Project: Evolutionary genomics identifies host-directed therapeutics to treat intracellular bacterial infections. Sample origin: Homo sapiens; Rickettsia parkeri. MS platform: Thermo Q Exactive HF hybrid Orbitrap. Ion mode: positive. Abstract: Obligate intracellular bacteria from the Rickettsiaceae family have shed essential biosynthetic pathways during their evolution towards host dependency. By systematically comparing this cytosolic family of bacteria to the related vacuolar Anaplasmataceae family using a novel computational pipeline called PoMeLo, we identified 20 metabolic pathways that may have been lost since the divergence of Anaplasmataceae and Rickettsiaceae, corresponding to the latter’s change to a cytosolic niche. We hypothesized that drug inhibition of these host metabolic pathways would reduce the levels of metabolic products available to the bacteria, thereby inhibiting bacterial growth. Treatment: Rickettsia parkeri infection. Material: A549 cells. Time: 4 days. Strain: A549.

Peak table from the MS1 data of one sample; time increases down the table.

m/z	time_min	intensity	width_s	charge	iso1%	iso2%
968.901	11.91	6.3e6	8	1	62	-
1048.927	11.91	1.3e6	5	-	-	-
879.858	11.91	1.9e6	5	1	29	-
1050.939	11.91	1.9e6	9	1	81	-
1115.977	11.91	1.1e6	7	-	-	-
246.731	11.92	3.0e6	4	2	24	-
246.982	11.92	2.1e6	4	-	-	-
687.629	11.92	1.6e6	4	1	29	-
521.513	11.92	1.5e6	78	-	-	-
1007.841	11.92	1.2e6	5	-	-	-
988.673	11.92	1.0e6	5	-	-	-
253.235	11.92	9.6e5	5	2	38	-
981.825	11.92	8.2e5	5	-	-	-
991.867	11.93	9.2e6	6	1	53	-
965.851	11.93	7.9e6	6	1	53	-
1016.955	11.93	6.3e6	5	1	60	-
301.790	11.93	3.4e6	4	-	-	-
930.887	11.93	2.6e6	6	1	56	-
240.227	11.93	2.2e6	5	2	26	-
436.255	11.93	2.0e6	105	-	-	-
240.478	11.93	1.6e6	5	-	-	-
986.353	11.93	9.4e5	4	1	53	-
1097.021	11.94	9.1e6	7	1	73	-
1083.005	11.94	8.3e6	6	1	81	-
246.723	11.94	3.7e6	5	2	25	-
904.873	11.94	3.4e6	5	1	53	-
240.219	11.94	2.8e6	5	2	20	-
878.854	11.94	2.7e6	5	-	-	-
246.974	11.94	2.7e6	5	-	-	-
1029.958	11.94	2.4e6	6	-	-	-
240.470	11.94	1.9e6	5	-	-	-
253.227	11.94	1.1e6	6	2	35	-
987.490	11.94	8.9e5	5	-	-	-
575.504	11.94	8.7e5	6	1	50	-
253.478	11.94	8.3e5	5	-	-	-
224.176	11.94	8.0e5	19	-	-	-
1018.972	11.95	7.5e6	4	1	66	-
1004.958	11.95	5.8e6	5	1	72	24
438.379	11.95	1.0e6	103	-	-	-
764.575	11.95	9.9e6	74	-	-	-
908.864	11.95	2.1e6	4	1	53	-
565.568	11.95	1.9e6	26	1	46	-
638.657	11.95	1.9e6	60	-	-	-
661.613	11.95	8.9e5	4	-	-	-
1008.844	11.95	8.1e5	5	-	-	-
939.836	11.96	1.6e6	5	1	79	-
624.641	11.96	1.5e6	58	-	-	-
967.854	11.96	1.3e6	4	-	-	-
1076.956	11.96	8.1e5	6	-	-	-
1017.883	11.97	3.3e6	8	1	55	-
1109.021	11.97	2.6e6	8	-	-	-
1020.983	11.97	1.5e6	5	1	34	-
752.566	11.97	1.3e6	57	-	-	-
1006.916	11.97	1.6e6	3	1	60	-
956.902	11.97	1.1e6	7	1	68	-
750.559	11.98	8.5e6	84	-	-	-
1123.036	11.98	2.6e6	6	1	81	-
666.688	11.98	1.6e6	58	1	52	19
639.660	11.98	9.6e5	56	-	-	-
1212.989	11.98	8.8e5	3	1	69	-
652.672	11.99	1.3e6	54	-	-	-
1149.051	12.00	1.3e6	5	1	93	-
1135.036	12.00	1.2e6	6	1	90	-
902.861	12.00	8.8e5	4	-	-	-
902.818	12.00	1.9e6	19	1	57	-
1110.024	12.00	1.7e6	6	-	-	-
848.771	12.00	1.6e6	18	-	-	-
1044.930	12.00	1.6e6	4	1	83	-
1005.883	12.00	1.5e6	4	1	45	-
766.582	12.00	1.5e6	59	-	-	-
874.786	12.00	1.3e6	16	-	-	-
1043.899	12.00	1.3e6	5	-	-	-
645.619	12.00	9.1e5	4	1	44	-
1026.942	12.01	9.7e6	5	1	76	-
1090.969	12.01	6.9e6	6	1	82	-
1018.916	12.01	6.1e6	3	1	82	-
988.965	12.01	4.3e6	2	1	77	31
619.603	12.01	2.5e6	4	1	49	-
923.840	12.01	2.3e6	4	1	67	26
563.540	12.01	2.1e6	4	1	45	-
979.867	12.01	1.5e6	4	1	54	-
875.843	12.01	1.5e6	3	1	62	-
998.889	12.01	1.0e6	2	-	-	-
949.855	12.01	9.6e5	3	1	75	-
866.854	12.02	5.4e6	3	1	74	20
1002.980	12.02	5.3e6	3	1	75	27
962.948	12.02	4.4e6	3	1	71	31
976.965	12.02	4.4e6	3	1	80	31
1028.996	12.02	2.6e6	4	1	78	-
897.824	12.02	2.3e6	3	1	60	19
593.586	12.02	1.4e6	3	1	54	-
901.858	12.02	1.4e6	4	-	-	-
936.933	12.02	1.3e6	2	1	54	-
591.572	12.02	1.2e6	3	1	45	-
950.948	12.02	8.4e5	3	1	91	-
1116.985	12.03	3.0e6	4	1	88	-
992.901	12.03	1.8e6	2	-	-	-
647.634	12.03	8.7e5	4	1	46	-
1046.946	12.03	6.7e6	4	1	89	-
369.352	12.04	1.0e7	3	1	31	-
